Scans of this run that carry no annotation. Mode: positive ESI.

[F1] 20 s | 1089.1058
pic 150.090 / 100; pic 168.102 / 71; pic 151.092 / 17; pic 151.066 / 5; pic 401.901 / 4; pic 433.101 / 4; pic 177.046 / 4

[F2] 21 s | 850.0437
pic 808.004 / 100; pic 319.931 / 25; pic 809.004 / 16; pic 523.951 / 13; pic 741.289 / 13; pic 850.046 / 13; pic 247.930 / 12; pic 596.242 / 10; pic 274.861 / 10; pic 429.891 / 9; pic 456.951 / 9; pic 377.905 / 9; pic 245.933 / 8; pic 496.286 / 8; pic 213.907 / 8; pic 225.933 / 8; pic 414.865 / 8; pic 379.952 / 7; pic 175.993 / 7; pic 227.927 / 7; pic 419.942 / 7; pic 768.699 / 7; pic 248.908 / 7; pic 398.849 / 7; pic 800.436 / 7; pic 164.960 / 6; pic 736.780 / 6; pic 790.915 / 6; pic 208.922 / 5; pic 563.955 / 5; pic 661.755 / 5; pic 809.112 / 5; pic 165.939 / 5; pic 746.393 / 5; pic 320.887 / 5; pic 231.082 / 4

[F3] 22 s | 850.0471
pic 808.001 / 100; pic 809.015 / 31; pic 675.979 / 20; pic 236.956 / 18; pic 341.934 / 15; pic 385.021 / 14; pic 451.947 / 14; pic 164.956 / 14; pic 468.886 / 13; pic 526.124 / 13; pic 398.826 / 12; pic 550.927 / 12; pic 177.980 / 12; pic 389.867 / 12; pic 153.076 / 11; pic 227.935 / 11; pic 173.984 / 11; pic 212.912 / 11; pic 151.983 / 10; pic 679.755 / 10; pic 595.036 / 10; pic 245.939 / 9; pic 329.985 / 9; pic 383.726 / 9; pic 415.826 / 9; pic 447.331 / 9; pic 246.919 / 9; pic 254.965 / 9; pic 563.962 / 9; pic 355.008 / 8; pic 448.037 / 8; pic 636.972 / 8; pic 693.980 / 8; pic 788.002 / 8; pic 523.949 / 7; pic 655.971 / 7

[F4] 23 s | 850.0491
pic 808.003 / 100; pic 809.008 / 30; pic 850.051 / 21; pic 563.959 / 11; pic 247.932 / 10; pic 407.996 / 9; pic 411.932 / 9; pic 541.963 / 9; pic 586.407 / 8; pic 269.929 / 7; pic 218.085 / 7; pic 222.147 / 7; pic 359.960 / 7; pic 757.202 / 7; pic 167.932 / 6; pic 318.915 / 6; pic 359.992 / 6; pic 436.944 / 6; pic 624.612 / 6; pic 328.933 / 6; pic 339.950 / 6; pic 402.952 / 6; pic 420.924 / 6; pic 810.003 / 6; pic 232.922 / 5; pic 266.925 / 5; pic 431.944 / 5; pic 424.162 / 5; pic 480.005 / 5; pic 172.995 / 5; pic 319.929 / 5; pic 326.347 / 5; pic 360.949 / 5; pic 425.854 / 5; pic 777.585 / 5; pic 248.915 / 4

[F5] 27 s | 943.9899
pic 943.995 / 100; pic 760.675 / 14; pic 294.138 / 11; pic 433.480 / 11; pic 507.558 / 11; pic 754.230 / 11; pic 397.142 / 9; pic 644.022 / 9; pic 922.008 / 9; pic 923.003 / 9; pic 847.811 / 8; pic 941.001 / 8; pic 420.889 / 8; pic 525.340 / 8; pic 733.956 / 7; pic 766.709 / 5; pic 759.209 / 5

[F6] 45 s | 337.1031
pic 337.103 / 100; pic 218.045 / 10; pic 275.890 / 9; pic 333.178 / 9; pic 270.981 / 8; pic 303.063 / 8; pic 335.140 / 8; pic 80.944 / 7; pic 259.973 / 7; pic 321.239 / 7; pic 148.046 / 7; pic 266.904 / 7; pic 304.844 / 7; pic 324.032 / 7; pic 273.014 / 6; pic 326.026 / 6; pic 290.015 / 6; pic 154.962 / 6; pic 180.925 / 6; pic 270.913 / 5; pic 329.340 / 4; pic 278.869 / 3; pic 316.137 / 3

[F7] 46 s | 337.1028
pic 337.099 / 100; pic 185.023 / 13; pic 270.916 / 12; pic 296.368 / 12; pic 219.866 / 10; pic 313.044 / 9; pic 266.903 / 9; pic 273.109 / 9; pic 300.976 / 8; pic 255.091 / 5

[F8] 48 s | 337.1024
pic 337.103 / 100; pic 149.061 / 11; pic 317.378 / 11; pic 235.870 / 9; pic 328.869 / 9; pic 228.933 / 8; pic 293.983 / 8; pic 279.025 / 7; pic 238.948 / 7; pic 281.928 / 7; pic 268.944 / 5

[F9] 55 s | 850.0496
pic 807.991 / 100; pic 809.007 / 56; pic 607.113 / 17; pic 212.918 / 17; pic 153.989 / 16; pic 359.952 / 15; pic 185.959 / 14; pic 182.973 / 12; pic 453.895 / 11; pic 319.925 / 11; pic 347.992 / 11; pic 808.086 / 9; pic 811.863 / 9; pic 243.936 / 9; pic 388.970 / 9; pic 761.893 / 9; pic 176.973 / 8; pic 246.916 / 8; pic 565.273 / 8; pic 299.923 / 8; pic 504.949 / 8; pic 447.966 / 7; pic 809.965 / 7; pic 561.775 / 6; pic 675.983 / 6; pic 674.757 / 5; pic 802.932 / 5

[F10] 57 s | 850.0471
pic 808.005 / 100; pic 453.926 / 14; pic 149.952 / 13; pic 713.680 / 12; pic 502.961 / 12; pic 530.804 / 11; pic 245.942 / 10; pic 850.038 / 10; pic 228.910 / 9; pic 391.943 / 9; pic 257.871 / 8; pic 698.567 / 8; pic 321.914 / 8; pic 80.947 / 8; pic 233.983 / 8; pic 302.927 / 8; pic 673.718 / 8; pic 254.962 / 7; pic 544.974 / 7; pic 561.929 / 7; pic 675.983 / 7; pic 389.931 / 6; pic 543.955 / 6; pic 564.960 / 6; pic 319.925 / 6; pic 451.940 / 6; pic 243.942 / 5; pic 472.958 / 5; pic 650.008 / 5; pic 808.976 / 5; pic 809.015 / 5; pic 431.968 / 4

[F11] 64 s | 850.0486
pic 807.996 / 100; pic 245.934 / 22; pic 809.012 / 18; pic 675.979 / 13; pic 319.935 / 11; pic 244.920 / 11; pic 320.878 / 10; pic 810.016 / 10; pic 711.728 / 10; pic 512.958 / 9; pic 558.873 / 9; pic 631.796 / 9; pic 228.910 / 9; pic 740.451 / 9; pic 543.966 / 8; pic 724.790 / 8; pic 752.648 / 8; pic 376.876 / 7; pic 353.420 / 7; pic 709.576 / 7; pic 808.410 / 7; pic 808.949 / 7; pic 809.974 / 7; pic 546.921 / 7; pic 175.004 / 6; pic 790.985 / 6; pic 807.762 / 6; pic 173.993 / 6; pic 248.914 / 6; pic 533.723 / 6; pic 695.979 / 6; pic 626.345 / 6; pic 502.983 / 5; pic 547.204 / 5; pic 673.981 / 5; pic 339.923 / 5

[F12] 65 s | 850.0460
pic 807.994 / 100; pic 850.042 / 25; pic 809.008 / 23; pic 643.193 / 11; pic 245.932 / 11; pic 579.990 / 11; pic 612.100 / 11; pic 726.794 / 11; pic 808.127 / 11; pic 228.926 / 10; pic 558.782 / 9; pic 242.932 / 9; pic 329.979 / 9; pic 320.915 / 8; pic 450.810 / 8; pic 583.782 / 8; pic 675.990 / 8; pic 141.002 / 8; pic 716.849 / 8; pic 788.991 / 8; pic 212.912 / 8; pic 471.956 / 7; pic 708.608 / 7; pic 229.910 / 7; pic 543.945 / 7; pic 561.992 / 7; pic 344.940 / 6; pic 127.141 / 6; pic 209.909 / 6; pic 655.977 / 5; pic 673.884 / 5; pic 775.481 / 5; pic 807.904 / 5

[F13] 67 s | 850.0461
pic 807.995 / 100; pic 809.020 / 17; pic 675.982 / 12; pic 164.984 / 11; pic 806.800 / 9; pic 243.942 / 9; pic 541.949 / 8; pic 227.955 / 8; pic 500.947 / 8; pic 454.955 / 7; pic 772.061 / 7; pic 230.917 / 7; pic 245.932 / 7; pic 386.949 / 7; pic 157.079 / 6; pic 763.711 / 6; pic 187.944 / 6; pic 246.930 / 6; pic 665.617 / 6; pic 225.927 / 6; pic 809.996 / 6; pic 696.190 / 5; pic 713.809 / 5; pic 147.043 / 5; pic 175.978 / 5; pic 676.940 / 4; pic 808.539 / 4; pic 481.998 / 4; pic 543.971 / 4; pic 807.870 / 4; pic 820.344 / 4

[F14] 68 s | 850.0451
pic 808.006 / 100; pic 850.033 / 27; pic 243.948 / 16; pic 245.938 / 16; pic 809.017 / 13; pic 675.977 / 11; pic 808.110 / 10; pic 696.016 / 10; pic 460.989 / 9; pic 254.970 / 8; pic 551.075 / 8; pic 784.189 / 8; pic 329.177 / 8; pic 360.970 / 8; pic 638.585 / 8; pic 696.802 / 8; pic 256.969 / 7; pic 431.954 / 7; pic 640.772 / 7; pic 180.970 / 7; pic 346.987 / 7; pic 388.992 / 7; pic 432.951 / 7; pic 846.937 / 7; pic 451.959 / 7; pic 620.730 / 7; pic 679.354 / 7; pic 234.963 / 6; pic 399.244 / 6; pic 655.975 / 6; pic 808.948 / 6; pic 164.959 / 6; pic 227.923 / 6; pic 473.962 / 6; pic 586.354 / 6; pic 795.744 / 6

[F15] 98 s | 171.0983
pic 171.097 / 100; pic 149.002 / 12; pic 154.037 / 10; pic 141.999 / 9; pic 130.930 / 5; pic 150.014 / 4

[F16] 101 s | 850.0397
pic 808.003 / 100; pic 809.009 / 22; pic 246.924 / 19; pic 676.958 / 17; pic 234.969 / 15; pic 471.968 / 15; pic 227.928 / 11; pic 313.942 / 11; pic 513.964 / 11; pic 585.577 / 11; pic 178.064 / 11; pic 494.785 / 10; pic 610.202 / 10; pic 158.941 / 10; pic 247.010 / 10; pic 257.973 / 10; pic 483.996 / 10; pic 494.958 / 10; pic 215.965 / 9; pic 285.003 / 9; pic 515.930 / 9; pic 501.989 / 9; pic 516.954 / 9; pic 521.963 / 9; pic 718.967 / 9; pic 212.907 / 8; pic 247.935 / 8; pic 356.875 / 8; pic 653.644 / 8; pic 248.914 / 8; pic 809.072 / 8; pic 800.341 / 7; pic 149.947 / 6; pic 588.648 / 6; pic 432.919 / 6; pic 807.911 / 6

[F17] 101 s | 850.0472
pic 808.001 / 100; pic 808.993 / 29; pic 675.991 / 17; pic 523.955 / 17; pic 365.807 / 14; pic 583.979 / 13; pic 687.969 / 12; pic 248.868 / 12; pic 426.745 / 11; pic 534.741 / 11; pic 658.685 / 10; pic 715.755 / 10; pic 229.942 / 10; pic 318.927 / 10; pic 246.916 / 9; pic 321.919 / 9; pic 848.103 / 8; pic 262.820 / 8; pic 584.945 / 8; pic 432.889 / 7; pic 676.994 / 7; pic 677.966 / 7; pic 691.664 / 7; pic 810.017 / 7; pic 178.056 / 7; pic 407.917 / 7; pic 510.995 / 7; pic 683.715 / 7; pic 850.058 / 7; pic 506.149 / 6; pic 313.945 / 6; pic 306.856 / 6; pic 541.969 / 5; pic 441.987 / 5

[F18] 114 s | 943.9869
pic 943.990 / 100; pic 940.790 / 14; pic 177.054 / 13; pic 398.962 / 12; pic 363.917 / 10; pic 773.338 / 9; pic 677.911 / 9; pic 327.168 / 8; pic 645.902 / 8; pic 921.988 / 8; pic 466.457 / 7; pic 610.009 / 7; pic 129.050 / 6; pic 546.970 / 5; pic 550.692 / 5; pic 688.987 / 5; pic 723.708 / 5; pic 790.002 / 5; pic 853.618 / 5; pic 493.151 / 5; pic 544.695 / 5

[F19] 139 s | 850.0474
pic 808.005 / 100; pic 809.012 / 20; pic 850.040 / 18; pic 747.940 / 14; pic 624.720 / 13; pic 382.020 / 12; pic 810.003 / 10; pic 622.007 / 10; pic 719.214 / 9; pic 271.111 / 8; pic 320.912 / 8; pic 385.960 / 8; pic 584.991 / 8; pic 540.868 / 8; pic 777.487 / 8; pic 149.944 / 7; pic 655.937 / 7; pic 743.390 / 7; pic 165.944 / 7; pic 481.807 / 7; pic 639.014 / 7; pic 788.978 / 7; pic 656.972 / 6; pic 660.718 / 6; pic 695.992 / 5; pic 813.871 / 5; pic 603.775 / 5; pic 451.983 / 4

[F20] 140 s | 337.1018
pic 337.104 / 100; pic 177.063 / 12; pic 179.993 / 12; pic 281.082 / 11; pic 132.990 / 10; pic 282.023 / 10; pic 150.057 / 10; pic 263.906 / 9; pic 311.085 / 9; pic 311.996 / 9; pic 288.927 / 9; pic 306.113 / 9; pic 298.878 / 8; pic 312.098 / 8; pic 332.903 / 7; pic 182.975 / 6; pic 273.038 / 6; pic 146.038 / 5; pic 218.121 / 5; pic 237.062 / 5; pic 292.116 / 4

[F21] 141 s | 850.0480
pic 807.999 / 100; pic 809.012 / 27; pic 850.052 / 15; pic 351.936 / 11; pic 383.031 / 10; pic 807.935 / 10; pic 263.899 / 10; pic 502.809 / 10; pic 647.799 / 10; pic 694.000 / 9; pic 245.933 / 9; pic 690.200 / 9; pic 798.610 / 9; pic 175.984 / 8; pic 602.022 / 8; pic 333.899 / 8; pic 618.521 / 7; pic 260.959 / 7; pic 299.061 / 7; pic 392.043 / 7; pic 500.985 / 7; pic 676.008 / 7; pic 808.774 / 7; pic 258.949 / 6; pic 543.982 / 6; pic 563.937 / 6; pic 750.925 / 6; pic 809.314 / 6; pic 812.739 / 6; pic 429.958 / 6; pic 436.967 / 6; pic 544.935 / 6; pic 419.182 / 5; pic 765.958 / 5; pic 595.955 / 5; pic 768.830 / 4

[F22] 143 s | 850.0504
pic 807.998 / 100; pic 809.037 / 15; pic 735.911 / 11; pic 175.002 / 10; pic 629.366 / 10; pic 406.454 / 9; pic 682.852 / 8; pic 833.015 / 8; pic 301.067 / 8; pic 337.118 / 8; pic 523.984 / 8; pic 655.959 / 8; pic 706.399 / 8; pic 675.933 / 8; pic 351.983 / 7; pic 594.048 / 7; pic 444.793 / 7; pic 484.852 / 7; pic 359.949 / 7; pic 488.938 / 7; pic 676.039 / 7; pic 175.987 / 6; pic 190.951 / 6; pic 543.964 / 6; pic 675.974 / 6; pic 431.946 / 6; pic 374.070 / 6; pic 841.587 / 5; pic 412.981 / 5

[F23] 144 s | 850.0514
pic 807.997 / 100; pic 808.993 / 40; pic 451.953 / 24; pic 810.006 / 18; pic 155.957 / 17; pic 807.950 / 17; pic 431.928 / 16; pic 472.987 / 16; pic 121.050 / 16; pic 502.281 / 15; pic 630.213 / 15; pic 368.963 / 15; pic 434.482 / 13; pic 378.005 / 12; pic 439.316 / 12; pic 544.938 / 11; pic 321.930 / 11; pic 391.937 / 11; pic 579.483 / 11; pic 456.997 / 10; pic 584.966 / 10; pic 432.948 / 9; pic 674.724 / 9; pic 320.983 / 9; pic 340.930 / 9; pic 501.702 / 9; pic 676.010 / 8; pic 733.103 / 8; pic 754.751 / 8; pic 161.032 / 7; pic 808.077 / 7; pic 789.992 / 7; pic 267.936 / 6; pic 620.834 / 6; pic 429.951 / 6; pic 583.964 / 6

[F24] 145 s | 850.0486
pic 807.995 / 100; pic 675.982 / 20; pic 243.938 / 18; pic 496.494 / 17; pic 246.916 / 15; pic 670.785 / 14; pic 167.956 / 13; pic 283.056 / 13; pic 235.973 / 13; pic 564.939 / 12; pic 621.810 / 12; pic 227.920 / 11; pic 259.953 / 11; pic 369.367 / 11; pic 621.891 / 11; pic 655.997 / 11; pic 194.990 / 10; pic 212.926 / 10; pic 215.115 / 10; pic 340.924 / 10; pic 469.967 / 9; pic 607.071 / 9; pic 806.704 / 8; pic 236.953 / 8; pic 344.932 / 8; pic 411.939 / 8; pic 550.830 / 8; pic 592.907 / 8; pic 809.000 / 8; pic 431.951 / 7; pic 808.919 / 7; pic 309.989 / 7; pic 432.935 / 7; pic 378.731 / 6; pic 718.847 / 6; pic 786.743 / 6

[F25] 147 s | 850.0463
pic 807.998 / 100; pic 850.041 / 23; pic 675.979 / 20; pic 248.914 / 14; pic 281.917 / 12; pic 456.942 / 10; pic 349.040 / 10; pic 468.489 / 10; pic 677.775 / 10; pic 721.927 / 10; pic 809.017 / 9; pic 694.657 / 9; pic 204.972 / 9; pic 299.939 / 9; pic 185.931 / 8; pic 810.024 / 8; pic 243.941 / 8; pic 808.987 / 8; pic 241.950 / 7; pic 319.932 / 7; pic 728.705 / 7; pic 807.930 / 7; pic 440.000 / 7; pic 567.951 / 7; pic 255.971 / 6; pic 391.938 / 6; pic 837.990 / 6; pic 210.920 / 6; pic 245.921 / 6; pic 551.076 / 6; pic 562.977 / 6; pic 563.980 / 6; pic 676.983 / 6; pic 651.370 / 5; pic 764.676 / 5; pic 236.955 / 5

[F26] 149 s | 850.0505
pic 808.010 / 100; pic 809.010 / 27; pic 850.055 / 17; pic 281.040 / 11; pic 161.025 / 11; pic 806.198 / 10; pic 657.302 / 10; pic 431.935 / 10; pic 469.765 / 9; pic 814.012 / 9; pic 212.913 / 9; pic 570.122 / 9; pic 604.843 / 9; pic 225.929 / 9; pic 228.908 / 9; pic 246.926 / 9; pic 609.827 / 9; pic 689.981 / 9; pic 201.994 / 8; pic 661.077 / 8; pic 804.088 / 8; pic 808.948 / 8; pic 670.890 / 7; pic 167.940 / 7; pic 254.968 / 7; pic 374.797 / 7; pic 459.024 / 7; pic 675.932 / 7; pic 370.959 / 6; pic 227.927 / 6; pic 492.975 / 6; pic 522.874 / 6; pic 523.938 / 6; pic 369.942 / 5; pic 427.988 / 5; pic 439.698 / 5

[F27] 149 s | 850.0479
pic 808.004 / 100; pic 809.009 / 30; pic 850.038 / 23; pic 245.949 / 19; pic 644.705 / 15; pic 655.990 / 15; pic 407.675 / 11; pic 244.928 / 11; pic 93.009 / 10; pic 463.006 / 9; pic 563.974 / 9; pic 796.483 / 9; pic 227.947 / 9; pic 501.249 / 9; pic 431.943 / 8; pic 658.531 / 8; pic 707.376 / 8; pic 724.143 / 8; pic 665.168 / 8; pic 675.980 / 8; pic 152.976 / 8; pic 554.929 / 8; pic 794.158 / 8; pic 808.080 / 8; pic 212.938 / 7; pic 362.935 / 7; pic 525.222 / 7; pic 764.705 / 7; pic 235.975 / 7; pic 269.957 / 7; pic 734.285 / 7; pic 710.618 / 6; pic 519.742 / 6; pic 683.924 / 6; pic 280.965 / 6; pic 357.145 / 6

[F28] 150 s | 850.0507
pic 807.999 / 100; pic 675.978 / 30; pic 212.914 / 17; pic 246.926 / 16; pic 809.022 / 14; pic 693.983 / 13; pic 446.537 / 10; pic 175.994 / 10; pic 633.899 / 9; pic 735.775 / 9; pic 337.937 / 8; pic 479.093 / 8; pic 676.979 / 8; pic 739.995 / 8; pic 243.933 / 8; pic 763.766 / 8; pic 665.339 / 7; pic 573.642 / 7; pic 583.990 / 7; pic 173.985 / 6; pic 446.748 / 6; pic 635.808 / 6; pic 650.948 / 6; pic 659.888 / 6; pic 732.253 / 6; pic 299.920 / 6; pic 677.923 / 6; pic 732.737 / 6; pic 760.941 / 6; pic 248.905 / 5; pic 234.998 / 5; pic 376.251 / 5; pic 789.995 / 5; pic 807.778 / 5; pic 635.158 / 5; pic 675.939 / 5

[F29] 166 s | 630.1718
pic 303.086 / 100; pic 476.114 / 42; pic 630.165 / 42; pic 153.017 / 36; pic 377.060 / 33; pic 503.087 / 30; pic 331.098 / 30; pic 359.048 / 29; pic 449.147 / 27; pic 483.110 / 24; pic 304.091 / 22; pic 85.026 / 22; pic 465.144 / 19; pic 341.030 / 15; pic 332.096 / 15; pic 521.104 / 14; pic 476.654 / 13; pic 602.192 / 12; pic 261.052 / 12; pic 129.046 / 10; pic 263.049 / 9; pic 317.066 / 9; pic 147.065 / 9; pic 155.021 / 9; pic 341.075 / 9; pic 403.928 / 9; pic 149.056 / 8; pic 162.986 / 8; pic 305.287 / 8; pic 148.067 / 8; pic 152.981 / 8; pic 305.057 / 8; pic 477.211 / 8; pic 192.003 / 7; pic 269.031 / 7; pic 285.068 / 7

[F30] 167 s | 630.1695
pic 303.088 / 100; pic 331.098 / 56; pic 304.089 / 25; pic 449.145 / 20; pic 476.114 / 20; pic 536.558 / 19; pic 477.113 / 18; pic 487.134 / 16; pic 618.143 / 16; pic 431.138 / 15; pic 621.101 / 15; pic 325.072 / 15; pic 443.058 / 15; pic 288.044 / 14; pic 359.040 / 14; pic 385.051 / 14; pic 147.063 / 13; pic 236.004 / 13; pic 265.814 / 12; pic 433.049 / 12; pic 483.105 / 12; pic 262.957 / 11; pic 484.116 / 11; pic 117.030 / 11; pic 316.074 / 11; pic 346.101 / 11; pic 476.676 / 11; pic 591.738 / 11; pic 217.982 / 10; pic 261.007 / 10; pic 335.076 / 10; pic 344.038 / 10; pic 395.071 / 10; pic 435.085 / 10; pic 549.098 / 10; pic 291.992 / 10

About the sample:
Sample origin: Citrus sinensis
Mass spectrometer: maXis 4G
Preparation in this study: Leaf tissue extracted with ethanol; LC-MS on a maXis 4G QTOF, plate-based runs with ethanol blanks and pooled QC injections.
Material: leaf
Extract: ethanol
Strain: Valencia orange
Data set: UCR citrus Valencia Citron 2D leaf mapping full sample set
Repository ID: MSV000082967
